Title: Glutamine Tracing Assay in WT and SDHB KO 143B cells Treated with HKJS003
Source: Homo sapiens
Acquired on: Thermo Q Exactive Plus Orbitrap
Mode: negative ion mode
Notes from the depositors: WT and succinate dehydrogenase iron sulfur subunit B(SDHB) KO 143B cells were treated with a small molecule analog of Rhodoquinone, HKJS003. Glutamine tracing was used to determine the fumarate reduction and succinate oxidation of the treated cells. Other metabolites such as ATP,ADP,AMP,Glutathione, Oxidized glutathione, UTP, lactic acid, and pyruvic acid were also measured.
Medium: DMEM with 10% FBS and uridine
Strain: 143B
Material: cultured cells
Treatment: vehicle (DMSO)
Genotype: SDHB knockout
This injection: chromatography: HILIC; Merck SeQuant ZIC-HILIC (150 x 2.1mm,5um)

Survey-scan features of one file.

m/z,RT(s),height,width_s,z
147.030,761,2.3e5,7,-
120.019,761,2.3e5,9,-
191.057,761,2.2e5,19,-
178.062,761,2.2e5,16,-
212.094,761,2.2e5,7,-
174.078,761,2.2e5,9,-
200.094,761,2.2e5,10,-
205.073,761,2.2e5,12,-
225.089,761,2.1e5,16,-
200.057,761,2.1e5,9,-
160.062,761,2.0e5,13,-
176.046,761,2.0e5,7,-
159.030,761,2.0e5,9,-
156.056,761,1.9e5,9,-
165.077,761,1.9e5,9,-
161.082,761,1.8e5,14,-
149.035,761,1.8e5,7,-
162.078,761,1.8e5,22,-
151.050,761,1.7e5,22,-
158.071,761,1.7e5,9,-
226.073,761,1.7e5,7,-
243.100,761,1.6e5,7,-
229.084,761,1.6e5,6,-
104.024,761,1.6e5,6,-
177.041,761,1.5e5,14,-
230.105,761,1.5e5,7,-
241.084,761,1.5e5,12,-
185.046,761,1.5e5,12,-
137.046,761,1.5e5,9,-
176.057,761,1.4e5,10,-
162.030,761,1.4e5,9,-
76.003,761,1.4e5,9,-
143.035,761,1.4e5,9,-
203.057,761,1.3e5,17,-
172.051,761,1.3e5,27,-
240.089,761,1.3e5,12,-
170.046,761,1.2e5,13,-
218.068,761,1.2e5,13,-
118.004,761,1.1e5,6,-
242.105,761,1.1e5,13,-
188.093,761,1.1e5,7,-
219.088,761,1.1e5,17,-
180.077,761,1.1e5,9,-
192.077,761,1.1e5,7,-
182.046,761,1.1e5,7,-
218.104,761,1.1e5,9,-
115.029,761,1.1e5,9,-
168.041,761,1.1e5,12,-
123.030,761,1.1e5,12,-
97.003,761,1.0e5,7,-
94.040,761,9.9e4,7,-
84.019,761,9.7e4,14,-
253.085,761,9.5e4,12,-
79.029,761,9.4e4,7,-
172.070,761,9.3e4,12,-
207.088,761,9.2e4,24,-
117.045,761,9.1e4,14,-
201.089,761,8.5e4,27,-
147.055,761,8.0e4,22,-
197.058,761,7.5e4,6,-
188.082,761,7.4e4,7,-
149.082,761,7.2e4,9,-
182.056,761,7.0e4,12,-
84.027,761,7.0e4,16,-
234.100,761,7.0e4,7,-
93.045,761,6.9e4,6,-
227.068,761,6.8e4,20,-
258.100,761,6.6e4,21,-
215.068,761,6.6e4,7,-
156.041,761,6.4e4,6,-
119.043,761,6.3e4,7,-
121.059,761,6.3e4,6,-
231.100,761,6.1e4,12,-
238.085,761,6.1e4,6,-
112.003,761,5.9e4,23,-
96.044,761,5.8e4,35,-
271.095,761,5.6e4,14,-
139.014,761,5.5e4,13,-
273.111,761,5.3e4,9,-
235.953,764,1.2e5,42,-
115.920,764,6.7e4,12,-
313.931,765,5.8e4,42,-
133.065,767,6.6e4,52,-
151.039,767,5.5e4,19,-
119.035,768,5.4e4,6,-
293.064,771,1.1e5,19,-
136.961,771,7.9e4,111,-
195.086,774,1.8e5,22,-
79.029,774,6.4e4,12,-
122.071,774,5.5e4,13,-
117.020,775,1.8e5,16,-
212.057,775,6.0e4,6,-
160.892,775,5.3e4,13,-
131.082,777,3.8e5,19,-
174.107,777,1.4e5,17,-
235.079,777,7.2e4,18,-
99.008,777,5.6e4,67,-
117.019,781,9.3e4,7,-
150.001,781,6.0e4,9,-
169.123,783,5.3e4,32,-
